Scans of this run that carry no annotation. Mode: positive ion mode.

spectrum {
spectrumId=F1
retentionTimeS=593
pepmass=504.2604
504.263   100%
489.304   4%
488.263   3%
487.255   8%
486.252   11%
469.239   3%
406.238   3%
}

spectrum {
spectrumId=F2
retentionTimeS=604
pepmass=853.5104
853.516   100%
500.286   1%
226.951   2%
}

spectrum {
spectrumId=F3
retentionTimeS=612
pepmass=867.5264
867.531   100%
865.515   8%
}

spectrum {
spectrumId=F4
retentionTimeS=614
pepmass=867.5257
867.530   100%
865.518   4%
}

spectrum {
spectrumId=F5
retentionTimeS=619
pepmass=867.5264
867.530   100%
865.516   1%
688.442   1%
514.300   1%
401.217   1%
}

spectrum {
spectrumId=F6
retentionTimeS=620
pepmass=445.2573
445.260   32%
443.253   32%
442.752   33%
442.250   100%
434.241   10%
433.740   21%
433.246   21%
431.297   11%
430.295   10%
412.283   13%
355.265   9%
348.223   10%
337.254   12%
317.168   9%
}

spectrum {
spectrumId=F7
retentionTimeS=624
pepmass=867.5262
867.530   100%
865.516   2%
851.511   1%
850.514   1%
689.438   1%
515.300   1%
514.298   1%
}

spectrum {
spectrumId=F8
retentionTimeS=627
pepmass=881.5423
881.546   100%
879.534   9%
851.496   4%
}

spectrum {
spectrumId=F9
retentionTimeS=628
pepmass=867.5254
867.530   100%
865.514   6%
}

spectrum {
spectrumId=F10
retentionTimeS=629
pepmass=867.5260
867.531   100%
865.513   7%
368.257   3%
}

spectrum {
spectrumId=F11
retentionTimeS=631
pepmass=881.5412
881.546   100%
879.530   13%
877.524   5%
}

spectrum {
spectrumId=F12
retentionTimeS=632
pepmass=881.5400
881.546   100%
879.533   4%
200.955   2%
}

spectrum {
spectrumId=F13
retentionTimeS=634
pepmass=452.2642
452.268   74%
450.259   21%
449.757   34%
449.259   81%
441.742   10%
441.241   11%
440.751   23%
440.252   21%
432.310   13%
431.739   9%
416.307   12%
415.303   32%
414.299   100%
339.269   36%
321.259   12%
158.083   12%
}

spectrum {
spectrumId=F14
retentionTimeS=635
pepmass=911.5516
911.556   100%
882.540   2%
881.534   6%
880.534   21%
879.529   35%
}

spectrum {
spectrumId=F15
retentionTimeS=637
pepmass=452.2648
452.267   69%
450.261   25%
449.759   33%
449.259   100%
441.254   10%
440.750   19%
440.254   24%
432.274   7%
431.742   10%
431.278   13%
415.302   8%
414.299   23%
339.268   9%
}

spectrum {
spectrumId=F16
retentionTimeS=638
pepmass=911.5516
911.557   100%
894.544   2%
893.544   2%
882.538   1%
881.535   7%
880.533   22%
879.712   1%
879.529   46%
}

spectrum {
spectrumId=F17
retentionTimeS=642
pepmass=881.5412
881.546   100%
879.530   3%
702.448   1%
514.298   1%
}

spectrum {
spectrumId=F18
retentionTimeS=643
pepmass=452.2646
452.268   28%
450.264   7%
449.762   11%
449.258   34%
441.253   5%
440.752   5%
440.251   6%
416.307   5%
415.305   32%
414.300   100%
340.271   6%
339.268   27%
322.261   12%
321.256   28%
304.190   9%
292.191   8%
278.174   8%
257.188   8%
243.213   8%
215.178   8%
201.165   5%
161.133   7%
}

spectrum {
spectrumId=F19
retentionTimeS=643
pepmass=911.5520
911.557   100%
909.562   4%
908.550   3%
894.539   3%
893.543   4%
882.542   2%
881.538   7%
880.531   29%
879.529   44%
}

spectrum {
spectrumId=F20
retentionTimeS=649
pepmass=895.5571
895.563   100%
893.547   4%
528.316   1%
}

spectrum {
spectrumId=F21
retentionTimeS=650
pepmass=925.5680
925.573   100%
923.015   3%
922.011   16%
896.561   3%
895.553   10%
894.550   23%
893.547   42%
226.956   2%
}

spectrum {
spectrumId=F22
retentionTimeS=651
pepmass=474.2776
474.281   24%
472.303   100%
471.302   3%
458.768   5%
458.265   6%
456.262   4%
455.760   6%
455.260   15%
397.269   4%
}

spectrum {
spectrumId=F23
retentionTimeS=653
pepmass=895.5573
895.562   100%
893.544   3%
631.382   2%
}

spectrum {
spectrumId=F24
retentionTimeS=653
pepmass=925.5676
925.572   100%
923.011   5%
922.010   19%
896.552   2%
895.553   10%
894.549   28%
893.547   31%
603.391   2%
}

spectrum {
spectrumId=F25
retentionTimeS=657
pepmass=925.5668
925.572   100%
923.008   3%
922.126   2%
922.009   14%
908.561   2%
896.558   3%
895.552   9%
894.548   24%
893.547   42%
716.469   2%
226.953   2%
}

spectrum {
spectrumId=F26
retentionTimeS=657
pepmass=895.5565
895.562   100%
893.545   5%
}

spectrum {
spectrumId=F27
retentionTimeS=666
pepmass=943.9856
943.997   5%
941.595   35%
940.590   70%
939.829   5%
939.588   100%
910.561   5%
909.571   15%
908.566   32%
907.642   5%
907.561   55%
493.115   6%
255.322   7%
}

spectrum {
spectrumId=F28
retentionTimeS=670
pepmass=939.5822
939.589   100%
909.563   7%
908.567   33%
907.561   34%
}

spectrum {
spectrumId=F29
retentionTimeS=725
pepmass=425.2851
425.355   6%
425.286   100%
}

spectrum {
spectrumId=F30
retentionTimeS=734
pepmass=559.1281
559.131   100%
554.869   2%
358.070   2%
357.067   8%
356.071   9%
355.070   5%
343.017   1%
285.009   2%
283.050   4%
282.053   5%
281.051   6%
268.997   8%
268.000   5%
267.000   7%
265.020   1%
225.061   4%
225.043   2%
224.066   4%
223.065   9%
209.030   3%
208.034   3%
207.034   6%
}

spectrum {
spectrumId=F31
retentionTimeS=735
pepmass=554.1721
371.103   8%
358.066   9%
357.070   13%
356.070   28%
355.070   100%
341.017   17%
300.062   6%
299.062   15%
285.010   12%
283.050   12%
282.052   21%
281.051   75%
268.996   14%
267.999   19%
267.000   77%
225.043   14%
224.065   19%
223.065   67%
216.943   7%
208.032   11%
207.033   74%
191.002   9%
}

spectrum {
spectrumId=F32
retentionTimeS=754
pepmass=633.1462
633.150   100%
358.069   3%
357.068   12%
356.070   10%
355.070   15%
343.016   3%
342.019   3%
341.018   5%
283.049   4%
282.051   3%
281.051   6%
268.997   5%
267.999   4%
266.999   9%
226.953   2%
225.063   2%
224.065   3%
223.064   8%
209.031   1%
208.034   2%
207.033   6%
149.046   2%
}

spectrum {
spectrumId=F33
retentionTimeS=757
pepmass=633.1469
633.150   100%
430.090   1%
358.067   3%
357.068   9%
356.071   8%
355.070   12%
343.016   2%
342.017   3%
341.018   4%
285.010   1%
283.048   2%
282.052   3%
281.052   7%
268.998   3%
268.000   5%
267.000   9%
225.061   1%
225.044   1%
224.065   2%
223.064   4%
208.033   2%
207.033   4%
}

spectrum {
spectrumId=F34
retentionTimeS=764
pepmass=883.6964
883.702   100%
881.704   43%
881.545   5%
226.950   3%
200.955   3%
}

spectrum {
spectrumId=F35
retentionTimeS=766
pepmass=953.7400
953.745   100%
297.298   6%
226.953   4%
200.952   6%
158.966   5%
}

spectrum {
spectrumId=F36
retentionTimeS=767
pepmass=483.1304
483.133   100%
481.274   13%
480.268   11%
358.065   15%
357.067   14%
356.071   21%
299.064   10%
283.050   31%
282.051   39%
281.051   52%
268.997   22%
268.000   13%
267.000   26%
225.061   10%
225.043   8%
224.064   10%
223.065   21%
222.087   8%
221.085   13%
209.030   13%
208.034   15%
207.033   41%
}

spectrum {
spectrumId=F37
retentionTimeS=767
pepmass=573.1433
573.146   100%
358.070   3%
357.069   8%
356.070   6%
355.072   7%
341.019   2%
327.966   3%
326.968   3%
284.049   2%
283.049   8%
282.051   11%
281.051   16%
268.997   11%
268.000   6%
266.999   9%
239.078   10%
238.081   8%
237.081   21%
223.065   4%
208.033   3%
207.033   5%
147.068   4%
}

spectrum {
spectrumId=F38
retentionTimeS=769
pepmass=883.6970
883.702   100%
881.705   37%
881.543   4%
458.289   3%
}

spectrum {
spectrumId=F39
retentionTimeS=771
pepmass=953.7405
953.744   100%
530.433   4%
446.341   3%
411.187   4%
311.311   3%
297.295   3%
226.952   6%
200.954   4%
158.968   3%
}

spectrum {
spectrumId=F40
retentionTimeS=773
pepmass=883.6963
883.702   100%
881.705   38%
411.184   4%
336.926   4%
310.928   3%
226.951   3%
200.954   7%
}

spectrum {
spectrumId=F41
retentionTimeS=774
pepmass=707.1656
707.168   100%
431.087   2%
430.089   1%
429.089   2%
359.027   1%
358.070   2%
357.068   9%
356.071   9%
355.070   15%
344.016   1%
343.015   5%
342.019   5%
341.017   8%
283.050   3%
282.051   4%
281.051   8%
268.998   2%
267.999   4%
267.000   8%
224.065   2%
223.064   4%
207.033   4%
}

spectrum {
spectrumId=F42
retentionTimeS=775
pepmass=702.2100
430.090   5%
429.088   14%
371.100   9%
359.028   7%
357.068   18%
356.070   25%
355.070   100%
343.016   8%
342.018   17%
341.018   57%
299.061   6%
283.050   6%
282.052   9%
281.052   45%
267.999   10%
267.000   40%
225.045   5%
223.064   28%
221.085   6%
207.033   20%
149.047   5%
147.068   8%
}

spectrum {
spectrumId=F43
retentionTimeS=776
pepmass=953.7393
953.745   100%
529.432   3%
445.330   5%
338.117   3%
312.315   2%
200.955   5%
193.055   4%
179.002   3%
}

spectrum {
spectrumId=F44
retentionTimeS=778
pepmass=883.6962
883.701   100%
881.705   36%
881.542   2%
772.675   2%
310.924   2%
226.951   4%
200.953   3%
158.967   2%
}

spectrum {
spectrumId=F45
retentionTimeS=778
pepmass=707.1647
707.168   100%
704.207   7%
373.099   4%
368.905   4%
367.298   6%
358.067   8%
357.068   11%
356.069   15%
355.071   19%
343.014   5%
342.019   12%
341.017   11%
300.920   4%
299.061   5%
283.049   4%
282.050   6%
281.051   14%
268.001   7%
267.000   15%
226.952   9%
223.065   13%
}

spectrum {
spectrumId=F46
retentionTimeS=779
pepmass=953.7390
953.746   100%
949.825   2%
445.334   2%
311.315   2%
298.299   2%
297.299   3%
226.953   5%
158.968   2%
}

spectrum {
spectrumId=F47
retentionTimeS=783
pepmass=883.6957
883.701   100%
881.704   55%
783.687   4%
519.389   3%
414.270   3%
413.268   5%
336.930   2%
226.952   4%
200.953   3%
}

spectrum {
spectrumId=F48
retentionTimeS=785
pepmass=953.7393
953.744   100%
529.423   2%
445.332   3%
311.312   3%
297.297   3%
226.952   3%
200.952   4%
179.003   3%
158.965   2%
}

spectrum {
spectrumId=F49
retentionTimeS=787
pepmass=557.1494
557.151   100%
358.067   4%
357.069   9%
356.070   9%
355.069   7%
342.018   3%
341.018   3%
283.049   6%
282.052   7%
281.051   11%
268.997   7%
267.999   9%
267.000   11%
225.062   4%
224.064   5%
223.065   6%
222.085   3%
221.085   5%
216.942   6%
209.030   5%
208.033   3%
207.034   12%
}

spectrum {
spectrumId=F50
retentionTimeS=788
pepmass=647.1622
647.166   100%
358.067   5%
357.067   12%
356.070   15%
355.069   22%
343.015   5%
342.018   8%
341.019   6%
310.928   5%
283.050   5%
282.053   9%
281.052   9%
268.995   4%
268.000   5%
266.999   13%
242.941   4%
239.078   4%
238.081   5%
237.080   16%
223.064   4%
207.034   7%
174.954   7%
}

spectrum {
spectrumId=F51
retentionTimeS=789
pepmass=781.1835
781.187   100%
431.086   2%
430.089   3%
429.088   4%
358.068   3%
357.068   10%
356.071   11%
355.070   23%
343.016   4%
342.019   6%
341.017   13%
285.010   2%
283.049   3%
282.052   5%
281.052   13%
268.997   2%
268.000   3%
266.999   9%
224.064   2%
223.065   6%
207.033   4%
147.068   2%
}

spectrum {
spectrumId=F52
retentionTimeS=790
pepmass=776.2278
430.090   5%
429.088   14%
415.035   7%
371.101   10%
359.027   5%
357.068   15%
356.071   23%
355.069   100%
343.016   9%
342.017   15%
341.018   47%
299.062   8%
285.009   6%
283.050   5%
282.052   10%
281.051   50%
267.999   10%
266.999   30%
224.066   6%
223.064   20%
207.033   11%
147.068   10%
}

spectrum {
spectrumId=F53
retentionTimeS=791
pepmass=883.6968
883.701   100%
881.706   44%
783.687   2%
771.678   2%
226.952   2%
200.955   3%
}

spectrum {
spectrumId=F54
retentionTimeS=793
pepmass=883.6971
883.701   100%
881.705   57%
783.693   2%
771.672   2%
519.386   3%
458.289   2%
226.951   2%
200.954   3%
158.967   2%
}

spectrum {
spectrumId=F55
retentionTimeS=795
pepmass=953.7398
953.744   100%
951.810   1%
531.427   1%
530.431   2%
529.426   2%
445.333   3%
433.283   2%
336.928   1%
311.312   2%
297.299   3%
277.149   2%
263.095   2%
226.953   3%
200.953   3%
193.058   2%
158.966   2%
}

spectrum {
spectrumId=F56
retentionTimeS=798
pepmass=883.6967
883.702   100%
881.705   58%
783.689   2%
772.672   3%
549.191   3%
519.390   2%
439.220   2%
397.229   2%
336.928   2%
329.244   3%
226.952   3%
200.952   4%
}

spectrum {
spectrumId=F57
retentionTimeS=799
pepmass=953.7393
953.745   100%
531.426   2%
530.430   3%
519.318   2%
378.916   2%
315.310   2%
311.312   4%
310.926   2%
297.297   3%
277.148   2%
226.951   2%
200.954   3%
193.054   2%
158.964   2%
}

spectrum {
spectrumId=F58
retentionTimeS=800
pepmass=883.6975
883.702   100%
881.704   40%
549.194   2%
530.429   2%
458.288   2%
226.953   3%
174.955   2%
158.967   3%
}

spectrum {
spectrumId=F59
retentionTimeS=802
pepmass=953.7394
953.745   100%
531.428   1%
530.431   2%
431.281   2%
381.391   2%
315.309   2%
298.297   1%
297.298   6%
226.951   3%
200.952   2%
193.054   2%
179.004   2%
158.967   2%
}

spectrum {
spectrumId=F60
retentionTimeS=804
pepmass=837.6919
837.696   100%
786.697   4%
785.692   8%
784.691   15%
783.688   10%
226.952   5%
179.003   3%
}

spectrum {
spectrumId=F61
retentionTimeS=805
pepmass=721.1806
721.184   100%
431.087   3%
358.069   4%
357.068   11%
356.070   14%
355.070   19%
343.017   6%
342.019   9%
341.018   15%
310.928   3%
283.050   3%
282.053   4%
281.051   9%
268.998   3%
268.000   5%
266.999   8%
239.077   4%
238.081   6%
237.080   16%
223.065   3%
207.033   4%
147.068   3%
}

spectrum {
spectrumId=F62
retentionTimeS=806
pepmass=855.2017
855.206   100%
431.087   2%
430.088   3%
429.089   5%
372.101   2%
371.100   5%
357.067   10%
356.071   16%
355.070   30%
343.015   6%
342.019   8%
341.018   11%
283.049   3%
282.051   4%
281.051   12%
268.995   3%
268.000   3%
267.000   8%
223.065   6%
221.085   2%
207.034   3%
147.068   2%
}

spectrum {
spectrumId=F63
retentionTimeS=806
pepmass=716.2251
431.085   8%
430.089   9%
429.089   18%
359.030   10%
357.067   15%
356.070   30%
355.070   100%
343.015   12%
342.017   26%
341.018   71%
311.098   7%
285.009   8%
282.052   9%
281.051   44%
268.000   8%
267.000   44%
238.081   13%
237.080   76%
223.064   16%
221.084   9%
207.034   14%
147.069   15%
}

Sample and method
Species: Streptomyces
MS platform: Bruker maXis ESI Quadrupole TOF
Run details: extract: methanol, solid phase extraction; medium: YPM agar; material: agar culture extract
Repository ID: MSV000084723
